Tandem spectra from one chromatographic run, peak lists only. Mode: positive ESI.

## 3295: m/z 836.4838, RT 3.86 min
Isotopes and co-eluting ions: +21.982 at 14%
184.070   95
651.490   18
651.522   71
651.558   35
653.069   35
777.424   18
818.433   18
818.461   35
818.485   35
833.829   18
836.477   999

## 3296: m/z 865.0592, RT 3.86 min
184.074   666
637.062   333
653.008   666
653.047   333
653.061   333
675.001   999
836.424   333
836.469   999

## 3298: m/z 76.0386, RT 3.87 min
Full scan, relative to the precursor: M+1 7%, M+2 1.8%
58.995   999

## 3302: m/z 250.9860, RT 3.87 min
57.036   333
59.047   999
59.055   666
84.079   333
88.022   333

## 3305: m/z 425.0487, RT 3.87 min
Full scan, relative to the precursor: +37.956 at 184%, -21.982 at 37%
76.038   72
88.018   215
103.045   143
174.012   143
174.025   143
184.065   72
189.012   72
189.030   143
191.052   575
205.968   72
205.994   72
235.012   999
301.065   72
335.056   72
335.077   143
371.092   72
379.038   72

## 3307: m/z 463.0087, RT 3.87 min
70.065   35
205.980   35
217.124   35
217.143   35
235.014   106
250.994   999
272.952   35
341.024   35
373.030   35
373.049   35
430.098   35
463.010   185

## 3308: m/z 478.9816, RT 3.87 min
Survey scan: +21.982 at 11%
250.968   200
250.983   599
266.958   999

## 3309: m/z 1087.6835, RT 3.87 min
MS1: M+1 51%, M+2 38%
1084.318   19
1087.685   999

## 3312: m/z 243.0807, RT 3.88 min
76.021   85
78.033   85
82.067   170
93.061   170
94.062   170
107.071   170
113.026   85
126.030   85
130.046   85
135.084   85
140.051   999
140.073   693
142.091   85
198.069   85
225.123   85

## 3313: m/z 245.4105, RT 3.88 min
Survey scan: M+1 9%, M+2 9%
85.025   999
112.052   999
113.052   666
142.029   333
157.960   333

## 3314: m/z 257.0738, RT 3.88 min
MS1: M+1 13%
257.066   999
257.091   333

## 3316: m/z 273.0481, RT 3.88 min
85.025   333
112.078   333
152.068   999
153.069   333
163.093   333
256.260   333

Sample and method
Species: Homo sapiens
Mass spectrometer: ABI Sciex 6600 TripleTOF
Study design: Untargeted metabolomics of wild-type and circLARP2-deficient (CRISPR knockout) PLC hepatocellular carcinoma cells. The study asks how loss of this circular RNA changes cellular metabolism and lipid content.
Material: Cultured cells
Strain: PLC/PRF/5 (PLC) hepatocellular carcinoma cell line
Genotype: wild type
Sample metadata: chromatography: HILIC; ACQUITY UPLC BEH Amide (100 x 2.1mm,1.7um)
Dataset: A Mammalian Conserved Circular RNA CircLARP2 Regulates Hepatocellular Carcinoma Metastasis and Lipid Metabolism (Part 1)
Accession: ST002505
